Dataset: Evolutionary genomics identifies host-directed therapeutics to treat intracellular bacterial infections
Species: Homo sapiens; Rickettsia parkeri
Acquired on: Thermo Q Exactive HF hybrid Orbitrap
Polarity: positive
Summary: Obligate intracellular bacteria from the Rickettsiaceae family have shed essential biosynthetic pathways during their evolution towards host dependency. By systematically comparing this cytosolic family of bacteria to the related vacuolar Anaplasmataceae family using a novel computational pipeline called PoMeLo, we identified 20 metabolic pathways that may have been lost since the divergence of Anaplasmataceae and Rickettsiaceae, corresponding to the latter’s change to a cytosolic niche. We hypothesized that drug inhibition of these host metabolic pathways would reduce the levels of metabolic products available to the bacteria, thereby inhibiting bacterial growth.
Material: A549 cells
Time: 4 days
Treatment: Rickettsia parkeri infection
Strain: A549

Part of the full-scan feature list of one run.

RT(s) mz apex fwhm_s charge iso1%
323 1558.1253 3.6e6 4 - -
323 728.5218 3.6e6 4 - -
323 1561.1654 2.2e6 2 - -
323 1565.1735 1.3e6 8 - -
324 1460.1430 9.5e6 5 1 106
324 1556.1671 6.1e6 6 - -
324 1432.1173 5.5e6 3 1 109
324 301.7864 3.9e6 6 - -
324 823.6041 3.7e6 10 - -
324 1560.1341 2.2e6 6 - -
324 788.5966 2.6e6 4 - -
324 718.9089 2.4e6 3 - -
324 1551.1327 2.5e6 2 - -
324 802.5585 2.3e6 14 - -
325 1540.1742 5.3e6 5 1 105
325 1558.1587 2.5e6 2 - -
325 655.5665 2.0e6 4 - -
325 1536.1746 8.2e6 5 1 104
325 704.5583 8.1e6 4 1 51
325 1578.1823 6.1e6 5 1 101
325 1582.1814 2.3e6 3 - -
325 506.4933 1.4e6 4 - -
326 822.6002 6.9e6 8 - -
326 1562.1870 3.9e6 4 1 135
326 226.6540 2.4e6 5 - -
326 932.6221 1.1e7 8 1 56
326 226.6473 2.4e6 6 - -
326 814.6061 1.4e6 4 - -
327 806.6053 2.8e6 4 - -
327 751.5471 8.8e6 5 - -
327 1538.1857 6.9e6 7 - -
327 755.5774 4.6e6 4 - -
327 915.5957 2.0e6 5 - -
327 226.9045 1.7e6 5 - -
327 804.5901 1.5e6 3 - -
327 991.7027 1.2e6 4 - -
328 226.8985 1.5e6 5 - -
328 664.5287 1.1e6 2 - -
328 692.5230 4.3e6 8 - -
328 934.6317 2.4e6 6 - -
328 976.6854 2.1e6 5 - -
328 754.5746 8.4e6 4 - -
329 886.6331 1.5e6 3 - -
329 718.2251 5.2e6 4 - -
329 717.4653 4.3e6 3 - -
329 723.9865 2.0e6 5 - -
330 719.6723 5.5e6 4 - -
330 740.5556 2.3e6 4 - -
330 776.6269 1.6e6 4 - -
330 1425.1470 1.3e6 2 - -
330 1516.1698 4.5e6 8 1 89
330 1539.1920 4.3e6 7 - -
330 1392.0810 4.3e6 3 1 88
330 793.5569 2.9e6 13 - -
330 1557.1715 2.1e6 2 - -
330 711.5689 1.5e6 4 - -
331 693.5265 2.1e6 7 - -
331 301.7978 7.3e6 1 - -
331 1496.1097 2.8e6 2 - -
331 1490.0570 2.4e6 3 1 83
331 1489.1772 9.4e6 5 - -
331 1398.0345 8.3e6 3 1 63
331 1568.1642 5.4e6 4 1 91
331 1493.1154 2.9e6 5 - -
332 780.5895 9.6e6 4 1 46
332 1554.1815 6.9e6 6 1 83
332 704.5223 6.2e6 5 1 44
332 840.5759 5.7e6 5 1 49
332 1466.0638 3.9e6 3 - -
332 1559.1238 2.4e6 2 - -
332 1542.1888 1.4e6 3 - -
332 818.6055 8.6e6 6 1 50
332 484.2822 3.3e6 4 - -
332 1408.0747 3.3e6 4 1 99
332 361.2735 2.9e6 5 - -
332 825.6471 2.8e6 5 - -
332 724.8815 2.6e6 3 - -
332 816.5667 2.1e6 6 - -
332 1449.1573 1.9e6 5 - -
332 1418.0938 1.5e6 4 - -
333 583.5082 9.0e6 5 1 44
333 1534.1186 7.8e6 4 1 99
333 1424.0468 2.2e6 4 - -
333 1539.0826 1.9e6 4 - -
333 1194.8176 1.8e6 2 - -
333 1466.1668 1.7e6 3 - -
333 1467.0663 2.8e6 5 - -
333 728.5392 2.3e6 4 - -
334 815.5636 7.6e6 5 - -
334 865.5815 3.5e6 4 - -
334 1526.1459 2.8e6 3 1 104
334 735.9384 2.1e6 3 - -
334 734.9119 3.5e6 2 - -
334 835.6891 2.4e6 3 - -
334 762.5474 2.3e6 2 - -
334 1195.8182 2.0e6 2 - -
334 754.5390 1.1e7 4 1 42
334 735.6962 6.9e6 2 - -
334 733.4230 6.2e6 3 - -
334 838.6230 4.4e6 7 - -
334 1560.1369 2.5e6 5 - -
335 734.2240 3.4e6 3 - -
335 866.5836 2.1e6 4 - -
335 744.5478 1.8e6 2 - -
335 768.5525 8.5e6 5 - -
335 730.5387 6.8e6 4 1 49
335 1500.0808 2.4e6 3 1 112
335 606.5545 2.1e6 4 - -
336 1533.1764 3.3e6 4 - -
336 920.6222 9.3e6 3 1 55
336 782.6054 7.0e6 5 1 46
336 760.9250 4.1e6 5 - -
336 861.7062 3.5e6 7 1 43
336 782.5673 3.2e6 10 - -
336 847.6897 3.2e6 7 - -
336 903.5937 2.2e6 2 - -
336 1466.1488 2.1e6 3 1 143
336 862.6328 1.5e6 3 - -
337 780.5547 1.5e6 5 - -
337 760.2195 1.0e7 6 1 47
337 1434.0885 4.5e6 5 1 103
337 761.9398 3.3e6 5 - -
338 761.7743 9.4e6 5 1 45
338 380.0480 2.8e6 4 2 66
338 1543.1893 1.8e6 4 - -
338 758.3541 1.5e6 3 - -
339 760.9720 1.1e7 6 1 46
339 761.4839 4.4e6 6 - -
339 760.2561 4.3e6 4 - -
339 380.0330 3.5e6 5 2 57
339 380.2838 3.7e6 5 - -
339 766.4760 3.2e6 2 - -
339 380.2983 2.6e6 5 - -
339 754.7237 2.5e6 5 - -
340 1462.1111 3.3e6 5 - -
340 759.3777 7.2e6 6 - -
341 1553.1448 6.1e6 6 - -
341 1580.2068 2.2e6 2 - -
341 386.7891 1.8e6 3 - -
342 605.5503 6.2e6 10 1 44
342 1547.0623 2.2e6 3 - -
342 386.5381 1.9e6 5 - -
342 828.5738 1.8e6 3 - -
342 1576.1517 9.9e6 5 1 116
342 1487.1215 8.1e6 12 - -
342 1492.1670 3.3e6 3 1 107
342 386.8010 1.6e6 2 - -
342 846.6368 5.4e6 5 1 57
342 1503.1203 4.6e6 4 - -
342 811.5594 1.8e6 3 - -
343 1498.1209 3.0e6 5 - -
343 805.5789 2.6e6 7 - -
343 844.6551 2.5e6 10 - -
343 1518.1852 5.6e6 5 1 129
343 787.7144 3.2e6 4 - -
343 393.0544 1.9e6 2 - -
344 1558.2083 8.4e6 7 1 46
344 730.5753 6.1e6 5 1 44
344 787.6730 5.7e6 6 3 71
344 1499.1260 4.7e6 3 - -
344 787.4948 3.7e6 5 2 111
344 882.6075 2.3e6 3 - -
344 393.0420 1.6e6 2 - -
344 393.3054 1.3e6 2 - -
344 824.6148 9.2e6 13 - -
344 787.0018 8.1e6 4 1 50
344 804.5748 5.3e6 5 - -
344 887.7227 3.0e6 6 - -
344 393.2932 1.9e6 3 - -
344 818.5700 1.5e6 3 - -
344 787.8532 6.3e6 4 1 48
344 786.1819 6.1e6 4 - -
344 785.3318 4.6e6 7 1 50
344 773.6178 4.4e6 7 - -
344 792.7984 3.9e6 2 - -
344 780.4726 3.6e6 5 - -
345 808.5825 3.6e6 4 - -
345 873.7054 3.0e6 5 - -
345 797.5878 2.2e6 3 - -
345 826.6224 1.9e6 4 - -
345 1524.1374 3.2e6 6 1 98
346 782.6063 8.8e6 9 1 48
346 787.5358 8.4e6 7 - -
346 734.6271 3.1e6 4 - -
346 814.5588 1.9e6 8 - -
346 1534.1828 8.0e6 5 1 98
346 825.6208 6.2e6 5 - -
346 756.5908 5.3e6 13 1 62
346 920.6224 2.4e6 4 - -
346 1489.1369 2.1e6 5 - -
346 760.2041 2.0e6 3 - -
346 791.6080 1.6e6 6 - -
346 1452.0925 1.4e6 2 - -
347 702.5416 4.9e6 6 1 48
347 891.5971 3.9e6 7 1 53
347 1508.1638 2.6e6 4 1 137
347 809.5875 1.8e6 8 - -
347 631.5659 6.2e6 6 1 42
347 733.6257 6.1e6 5 - -
347 1511.1228 6.1e6 4 - -
347 1562.1512 4.3e6 5 - -
347 808.6226 3.6e6 5 - -
347 1519.0953 2.6e6 2 - -
348 1513.1405 7.3e6 8 - -
348 1580.1979 6.6e6 5 1 113
348 1563.1560 5.6e6 5 - -
348 1528.1632 5.5e6 2 - -
348 778.5668 3.5e6 9 - -
348 802.5736 3.1e6 5 1 60
349 757.6251 2.2e6 3 - -
349 840.5747 2.1e6 7 - -
349 728.6043 1.7e6 4 - -
349 809.6559 5.4e6 10 1 57
349 757.5586 1.7e6 8 - -
349 888.6478 6.2e6 4 1 46
349 1468.0714 4.8e6 3 1 105
349 1542.1822 2.2e6 3 - -
350 688.5278 8.1e6 4 1 40
350 1478.1178 6.6e6 5 1 95
350 1514.1444 5.1e6 5 1 56
350 1586.2089 2.8e6 4 1 107
350 482.4936 2.7e6 6 - -
350 777.5633 9.3e6 8 - -
350 1444.0725 6.0e6 3 1 89
350 1508.0859 4.6e6 4 1 100
350 564.5357 2.2e6 3 - -
350 1500.1392 2.1e6 3 - -
350 583.5127 1.4e6 6 - -
351 1560.2003 7.8e6 5 1 75
351 1507.1679 4.3e6 2 - -
351 1457.0763 2.3e6 2 - -
351 819.6558 1.6e6 4 - -
351 1471.0936 2.4e6 7 1 60
351 764.5597 2.3e6 6 - -
351 1526.1470 1.7e6 4 - -
351 722.5514 1.4e6 4 - -
351 805.6434 2.0e6 4 - -
351 845.6613 1.9e6 6 - -
351 1534.0999 1.5e6 9 1 130
351 1516.1521 1.2e6 4 - -
352 1462.0845 1.1e7 4 1 76
352 582.5097 3.9e6 8 - -
352 1501.1411 1.7e6 3 - -
352 718.9238 1.3e6 3 - -
352 1580.1643 7.9e6 4 1 92
352 1542.1433 6.8e6 3 1 73
352 1494.0829 4.9e6 4 1 97
352 1529.1332 3.6e6 3 - -
352 818.5791 2.2e6 3 - -
353 627.5348 1.0e7 5 1 54
353 870.6744 1.9e6 7 - -
353 1436.1412 3.1e6 2 1 133
353 1558.1032 2.8e6 5 1 117
353 856.6621 1.4e6 3 - -
353 1497.1067 1.3e6 5 - -
353 1528.1315 3.8e6 6 - -
353 1563.1323 3.2e6 5 - -
353 846.6368 2.0e6 3 - -
354 769.4751 2.3e6 3 - -
354 917.6122 2.2e6 5 - -
354 1466.9105 1.4e6 6 - -
354 629.5418 1.3e6 3 - -
354 775.5611 1.3e6 2 - -
354 769.7647 1.3e6 3 - -
354 1520.0999 2.7e6 3 1 98
354 855.6586 2.6e6 6 - -
354 608.5250 2.2e6 7 - -
354 1560.1041 1.8e6 4 - -
355 1462.1533 5.6e6 3 1 94
355 1564.1687 4.9e6 7 1 111
355 604.5383 3.7e6 6 - -
355 869.6742 3.5e6 5 - -
355 1562.1253 2.4e6 4 - -
355 768.9402 2.2e6 5 - -
355 768.1883 1.3e6 3 - -
355 301.7892 1.0e7 4 - -
355 657.5819 2.3e6 5 1 56
355 539.5430 1.4e6 3 - -
356 1556.1971 9.7e6 4 - -
356 1566.2016 3.4e6 7 1 93
356 744.9572 1.9e6 3 - -
356 603.5344 6.9e6 6 - -
356 744.2050 1.7e6 3 - -
356 745.5310 1.6e6 2 - -
356 831.6580 1.2e6 2 - -
356 1540.2051 1.1e7 5 1 93
356 538.5388 5.9e6 6 - -
356 1480.1676 1.9e6 5 1 94
356 743.4217 1.9e6 3 - -
356 624.6406 1.5e6 4 - -
357 1507.1865 5.3e6 6 - -
357 1263.8299 3.4e6 5 - -
358 1496.1946 3.8e6 3 - -
358 1570.2162 2.2e6 7 1 83
358 1438.1211 5.8e6 3 1 77
358 777.6091 4.3e6 5 - -
358 721.6893 3.6e6 5 - -
358 638.6556 2.6e6 3 - -
358 742.5718 2.4e6 4 - -
358 721.2495 1.6e6 2 - -
358 804.5736 4.2e6 5 1 48
358 1264.8313 3.3e6 3 - -
358 541.5395 2.0e6 3 - -
358 1562.1586 1.5e6 4 - -
359 1545.2010 3.0e6 7 - -
359 843.5925 6.2e6 5 - -
359 1508.1899 3.1e6 7 - -
359 1444.0722 2.4e6 2 - -
359 1521.1070 2.4e6 3 - -
359 779.5706 2.2e6 5 - -
359 764.6145 2.0e6 5 - -
360 1446.1277 8.9e6 3 1 99
360 1496.1247 5.9e6 5 1 115
360 540.5351 4.2e6 3 - -
360 783.6091 4.0e6 6 - -
360 833.7091 2.0e6 4 - -
360 1383.0358 2.3e6 2 1 99
360 1489.1098 2.0e6 3 - -
360 486.2987 1.4e6 5 - -
361 585.5249 4.2e6 4 - -
361 1502.0911 3.1e6 4 1 113
361 1513.1410 2.4e6 3 - -
361 727.5861 2.0e6 3 - -
361 1522.1540 9.3e6 5 1 116
361 745.4308 5.3e6 6 1 67
361 747.7621 4.7e6 6 - -
361 1548.2178 2.7e6 5 1 53
361 608.5251 2.1e6 3 - -
361 740.9407 2.1e6 3 - -
361 373.0452 1.5e6 4 - -
362 1342.9268 9.8e6 4 1 102
362 1452.0789 9.6e6 4 1 88
362 1478.0931 5.0e6 5 1 86
362 1540.1885 3.9e6 4 - -
362 736.5438 3.7e6 5 1 40
362 708.5122 3.2e6 6 - -
362 1470.0909 7.4e6 5 1 108
362 746.9305 3.1e6 2 - -
362 747.2457 2.9e6 5 - -
362 1388.9909 2.0e6 3 - -
363 804.6608 2.4e6 9 - -
363 327.0780 2.0e6 4 - -
363 1505.1111 1.5e6 3 - -
363 373.3071 1.2e6 3 - -
363 803.6254 2.8e6 8 - -
363 752.3368 2.4e6 7 - -
363 748.7712 1.8e6 7 - -
363 373.2964 1.6e6 3 - -
363 835.6704 1.3e6 3 - -
363 611.5399 1.2e6 4 - -
364 1502.1621 2.7e6 4 - -
364 747.9870 2.7e6 5 - -
364 1435.0650 2.3e6 5 1 85
364 1531.2221 2.0e6 9 - -
364 746.2153 2.3e6 3 - -
364 847.7267 1.7e6 5 - -
365 827.6667 5.3e6 5 1 75
365 935.6429 1.4e6 4 - -
365 1567.2122 3.2e6 5 - -
365 745.4356 2.8e6 4 - -
365 1528.1799 2.5e6 5 1 83
365 1556.2212 2.1e6 5 - -
365 1548.1661 2.0e6 4 1 77
365 747.9719 1.5e6 2 - -
365 552.5360 1.4e6 3 - -
366 1572.2362 3.7e6 5 1 77
366 540.5358 3.5e6 4 - -
366 714.5436 3.5e6 17 1 51
366 820.5841 2.8e6 5 1 59
366 825.6478 1.9e6 5 - -
366 706.5374 1.9e6 4 - -
366 774.0090 1.6e6 3 - -
366 873.7426 1.5e6 3 - -
366 629.5506 1.1e6 5 - -
366 1508.2016 9.9e5 2 - -
366 868.6074 9.4e5 3 - -
366 676.5281 6.0e6 4 1 40
366 772.2459 2.2e6 4 1 61
366 1592.2249 1.4e6 2 - -
367 1504.1998 1.7e6 5 - -
367 1594.2498 1.2e6 2 1 90
367 782.5687 5.7e6 5 1 50
367 771.3860 3.0e6 4 1 45
367 773.8393 2.9e6 5 - -
367 830.6749 2.9e6 7 1 50
367 1557.2339 2.0e6 4 - -
367 830.5904 1.5e6 6 - -
367 735.5738 8.5e5 7 - -
367 810.6369 9.6e6 5 1 56
367 780.5841 3.7e6 10 1 32
367 850.6598 2.0e6 5 - -
367 1507.2182 1.9e6 5 - -
367 756.5808 1.8e6 8 - -
367 776.5796 1.7e6 3 1 63
367 859.7254 1.4e6 2 - -
367 541.5385 1.4e6 2 - -
367 692.5230 1.2e6 5 - -
367 867.6561 8.2e5 2 - -
368 301.7932 1.0e7 7 - -
368 1446.0913 2.7e6 7 1 102
